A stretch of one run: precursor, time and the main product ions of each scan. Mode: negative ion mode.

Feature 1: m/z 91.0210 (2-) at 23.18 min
"m/e","I(rel)"
"59.0128","2"
"59.9662","12"
"74.9898","100"
"75.9612","4"
"91.0213","15"
"93.0004","67"

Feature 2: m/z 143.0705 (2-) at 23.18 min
"m/e","I(rel)"
"58.9307","1"
"65.1867","1"
"73.7691","1"
"73.9278","1"
"73.9453","1"
"77.0095","1"
"84.2812","1"
"88.0680","1"
"88.1944","1"
"88.2419","1"
"97.0070","1"
"97.0651","2"
"101.1153","1"
"112.8664","1"
"121.7743","2"
"125.0601","4"
"133.2927","1"
"133.3074","1"
"143.0708","100"
"154.9232","1"
"155.4788","1"
"159.0490","1"

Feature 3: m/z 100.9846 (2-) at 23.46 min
"m/e","I(rel)"
"53.1567","3"
"54.1239","4"
"56.9947","100"
"60.9921","49"
"65.2601","3"
"68.0195","3"
"70.7659","4"
"70.8121","3"
"70.8506","4"
"70.8545","4"
"73.8965","4"
"73.9006","4"
"77.1630","4"
"80.5150","4"
"84.0401","3"
"84.1501","4"
"84.3404","4"
"88.2685","3"
"88.2752","4"
"107.8739","4"

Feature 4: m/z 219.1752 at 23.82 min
"m/e","I(rel)"
"70.9150","1"
"73.9640","1"
"107.8741","1"
"124.1578","1"
"159.0604","1"
"183.9028","1"
"219.1755","100"

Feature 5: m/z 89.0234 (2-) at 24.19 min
"m/e","I(rel)"
"67.6655","1"
"70.5763","1"
"70.5806","1"
"70.6382","1"
"71.0128","3"
"73.6101","1"
"76.7862","1"
"76.8021","1"
"76.8955","1"
"76.9001","1"
"80.3554","1"
"83.9965","1"
"86.3597","1"
"87.0077","2"
"89.0235","100"
"96.2230","1"

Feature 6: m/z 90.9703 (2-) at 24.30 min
"m/e","I(rel)"
"59.0127","2"
"59.9662","10"
"74.9898","100"
"75.9611","5"
"90.9704","11"
"93.0004","69"

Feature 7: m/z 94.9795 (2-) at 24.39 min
"m/e","I(rel)"
"58.9708","2"
"76.9690","100"
"94.9797","42"

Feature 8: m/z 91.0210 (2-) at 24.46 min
"m/e","I(rel)"
"59.0126","2"
"59.9662","11"
"74.9898","100"
"75.9610","4"
"77.9412","1"
"91.0211","18"
"93.0004","71"

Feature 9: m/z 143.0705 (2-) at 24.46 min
"m/e","I(rel)"
"54.1277","1"
"59.0458","1"
"62.5332","1"
"70.8062","1"
"73.8053","1"
"73.8507","1"
"73.9303","1"
"73.9387","1"
"73.9575","1"
"73.9679","1"
"77.1851","1"
"77.2209","1"
"77.2259","1"
"77.2335","1"
"80.6152","1"
"80.6934","1"
"84.2622","1"
"97.0651","4"
"121.7851","2"
"125.0596","2"
"133.3081","2"
"143.0707","100"
"148.9096","1"
"155.4920","2"

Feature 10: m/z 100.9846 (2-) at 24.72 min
"m/e","I(rel)"
"54.1266","3"
"56.9947","100"
"60.9920","61"
"62.7911","3"
"62.7947","3"
"65.3833","3"
"68.0580","3"
"70.6221","3"
"70.6810","3"
"70.6977","4"
"70.7387","3"
"70.8153","3"
"70.9233","4"
"73.9384","5"
"73.9746","4"
"73.9918","3"
"74.0049","3"
"77.2267","4"
"80.6985","3"
"84.4040","3"
"84.4091","4"

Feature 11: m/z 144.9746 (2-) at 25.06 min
"m/e","I(rel)"
"50.1803","57"
"54.1221","49"
"56.9945","96"
"58.9310","70"
"63.2488","53"
"71.0955","63"
"73.8144","57"
"73.9557","76"
"77.9326","62"
"80.7780","60"
"80.8100","57"
"80.8433","81"
"83.9702","66"
"121.7720","90"
"133.4417","91"
"155.6450","100"

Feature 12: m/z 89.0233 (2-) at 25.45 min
"m/e","I(rel)"
"59.0127","1"
"65.3667","1"
"68.0607","1"
"68.0647","1"
"70.8961","1"
"70.9103","1"
"70.9249","1"
"70.9287","1"
"70.9613","1"
"71.0129","3"
"71.0163","1"
"73.9477","1"
"73.9783","1"
"77.2014","1"
"77.2283","1"
"77.2329","1"
"80.6685","1"
"80.7026","1"
"84.3805","1"
"84.3866","1"
"84.3919","1"
"87.0073","2"
"89.0234","100"
"107.8788","1"

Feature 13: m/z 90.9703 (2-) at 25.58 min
"m/e","I(rel)"
"59.0125","2"
"59.9662","10"
"74.9898","100"
"75.9612","4"
"90.9705","11"
"93.0004","66"

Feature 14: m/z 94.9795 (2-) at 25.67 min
"m/e","I(rel)"
"58.9707","2"
"76.9690","100"
"94.9797","41"

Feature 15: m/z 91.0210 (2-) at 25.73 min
"m/e","I(rel)"
"59.0126","2"
"59.9663","11"
"74.9898","100"
"75.9612","4"
"91.0212","16"
"93.0004","70"

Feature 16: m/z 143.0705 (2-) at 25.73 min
"m/e","I(rel)"
"63.3584","1"
"65.3399","1"
"70.6934","1"
"70.8957","1"
"73.8015","2"
"73.8160","2"
"73.8207","1"
"75.3955","1"
"77.0447","2"
"77.0914","1"
"77.7930","1"
"77.9408","1"
"96.2215","1"
"97.0648","2"
"101.9044","1"
"112.9143","1"
"112.9505","1"
"116.8552","1"
"121.7774","1"
"125.0597","2"
"133.4235","2"
"143.0707","100"
"154.7246","1"
"155.6296","2"

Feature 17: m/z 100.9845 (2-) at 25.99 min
"m/e","I(rel)"
"51.5165","1"
"56.4173","1"
"56.9947","100"
"60.9920","57"
"68.0703","2"
"70.9049","2"
"77.1882","1"
"77.2265","2"
"77.2421","1"
"77.2961","1"
"80.7472","2"
"83.6342","1"
"84.4619","1"
"84.4834","1"
"92.6021","1"
"107.8737","2"
"115.0175","1"

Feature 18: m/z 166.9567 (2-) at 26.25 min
"m/e","I(rel)"
"56.9946","10"
"59.9842","13"
"60.9920","25"
"70.6913","2"
"70.9096","3"
"70.9285","3"
"73.9876","3"
"73.9922","2"
"77.2256","2"
"77.2421","3"
"77.2561","2"
"80.6985","2"
"80.7108","2"
"84.4057","2"
"84.4116","3"
"84.4246","3"
"86.3588","3"
"92.6581","3"
"92.6831","3"
"102.1312","3"
"121.7766","2"
"122.9667","100"
"133.4716","3"
"140.9774","26"
"155.6754","4"
"166.9568","39"
"183.9317","3"
"184.9676","13"

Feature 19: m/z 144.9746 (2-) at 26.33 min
"m/e","I(rel)"
"54.1217","14"
"56.9946","100"
"64.4127","16"
"71.0285","20"
"71.0325","25"
"74.0000","14"
"74.0848","21"
"77.2791","19"
"77.3422","27"
"77.9389","15"
"80.7998","16"
"80.8194","20"
"84.4525","14"
"84.4594","17"
"84.5367","17"
"86.3557","15"
"88.4263","17"
"88.5162","15"
"96.2200","21"
"97.2728","16"
"102.1977","16"
"107.8684","17"
"107.8761","15"
"118.0726","13"
"119.5436","13"
"133.5109","22"
"155.7175","21"
"164.0460","15"

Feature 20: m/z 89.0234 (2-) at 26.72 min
"m/e","I(rel)"
"58.9365","1"
"67.8840","1"
"70.7398","1"
"70.8393","1"
"71.0124","3"
"73.7796","1"
"73.8060","1"
"73.8856","1"
"73.8907","1"
"77.0199","1"
"77.1832","1"
"77.2215","1"
"77.9423","1"
"80.6518","1"
"87.0074","2"
"89.0235","100"
"107.8837","1"

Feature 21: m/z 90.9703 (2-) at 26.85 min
"m/e","I(rel)"
"59.0125","2"
"59.9662","12"
"74.9897","100"
"75.9611","5"
"90.9704","12"
"93.0004","69"

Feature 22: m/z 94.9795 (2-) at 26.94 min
"m/e","I(rel)"
"58.9708","2"
"76.9690","100"
"94.9798","41"

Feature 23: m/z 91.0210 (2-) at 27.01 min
"m/e","I(rel)"
"59.0127","2"
"59.9662","11"
"74.9897","100"
"75.9611","5"
"91.0210","16"
"93.0003","71"

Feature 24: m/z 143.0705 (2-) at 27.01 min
"m/e","I(rel)"
"51.8187","1"
"64.0100","1"
"70.6989","2"
"73.6438","1"
"77.0527","1"
"97.0649","3"
"107.8195","1"
"107.8847","2"
"125.0595","2"
"133.2895","2"
"143.0707","100"
"147.4019","1"
"155.4684","2"

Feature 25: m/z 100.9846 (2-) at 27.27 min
"m/e","I(rel)"
"56.4894","2"
"56.9947","100"
"60.9921","49"
"70.6269","2"
"70.7456","2"
"70.7716","2"
"73.4799","2"
"73.4854","2"
"76.9018","3"
"77.0062","3"
"77.9373","4"
"83.8581","2"
"86.3608","2"
"88.1846","2"
"94.7643","2"
"96.2209","3"

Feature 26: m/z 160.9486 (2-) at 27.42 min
"m/e","I(rel)"
"60.9921","100"
"72.9687","49"
"79.9380","1"
"116.9587","21"
"120.9711","1"
"160.9484","2"

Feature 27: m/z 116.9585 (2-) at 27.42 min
"m/e","I(rel)"
"52.2124","2"
"54.1279","2"
"58.9357","2"
"60.9920","100"
"64.4169","3"
"65.3257","2"
"70.7607","2"
"70.8056","3"
"70.8409","2"
"70.8449","3"
"70.8727","2"
"72.9686","34"
"73.0282","13"
"73.9365","2"
"73.9410","3"
"74.7298","2"
"77.0428","3"
"77.1897","3"
"77.9436","3"
"84.2311","3"
"84.2559","3"
"86.3610","2"
"88.2163","2"
"92.4861","2"
"92.5324","2"
"96.2259","3"
"121.7851","3"
"133.3708","3"

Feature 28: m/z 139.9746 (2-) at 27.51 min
"m/e","I(rel)"
"53.3984","53"
"56.0153","50"
"58.9359","69"
"59.5600","60"
"60.5398","49"
"61.3820","49"
"62.7922","52"
"70.9194","70"
"71.0174","82"
"73.9652","59"
"74.0403","80"
"77.1278","61"
"77.3517","75"
"80.6008","66"
"80.7860","59"
"81.0046","56"
"86.3629","75"
"88.4131","64"
"91.3995","55"
"118.8594","59"
"121.7643","59"
"121.7839","83"
"121.9815","60"
"126.5571","62"
"155.7648","100"
"159.4501","60"

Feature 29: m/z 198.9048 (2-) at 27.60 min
"m/e","I(rel)"
"59.9841","2"
"60.9920","100"
"68.0478","2"
"72.7557","1"
"72.9686","4"
"73.8843","2"
"77.0422","2"
"77.1656","2"
"80.4630","2"
"80.5989","2"
"88.1662","1"
"88.2777","2"
"92.5300","2"
"110.0969","1"
"114.7538","1"
"119.1916","1"
"119.7260","1"
"121.7806","2"
"133.3916","1"
"133.4020","2"
"141.7095","1"
"154.9148","58"
"155.5910","2"
"155.6071","1"
"159.0528","1"
"169.0785","1"
"172.9251","8"
"198.9052","23"

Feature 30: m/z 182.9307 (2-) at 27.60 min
"m/e","I(rel)"
"54.1228","3"
"54.9511","2"
"56.9946","21"
"59.9839","13"
"60.9921","53"
"64.4100","3"
"71.0224","3"
"73.8346","3"
"74.0302","2"
"74.0977","3"
"77.2551","3"
"77.9355","3"
"80.5993","3"
"92.7103","3"
"96.2149","4"
"107.8703","4"
"108.0389","3"
"133.3329","4"
"138.5506","3"
"138.9408","100"
"141.6652","3"
"155.5119","3"
"155.5241","3"
"156.9515","18"
"182.9308","39"
"184.4561","3"
"200.9420","4"

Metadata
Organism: Homo sapiens
Mass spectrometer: Thermo Q Exactive HF hybrid Orbitrap
This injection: time: infancy; material: feces; clinical group: peanut allergic; chromatography: HILIC; SeQuant ZIC-pHILIC (150 x 2.1 mm,5um); allergic infant: Allergic infant
Title: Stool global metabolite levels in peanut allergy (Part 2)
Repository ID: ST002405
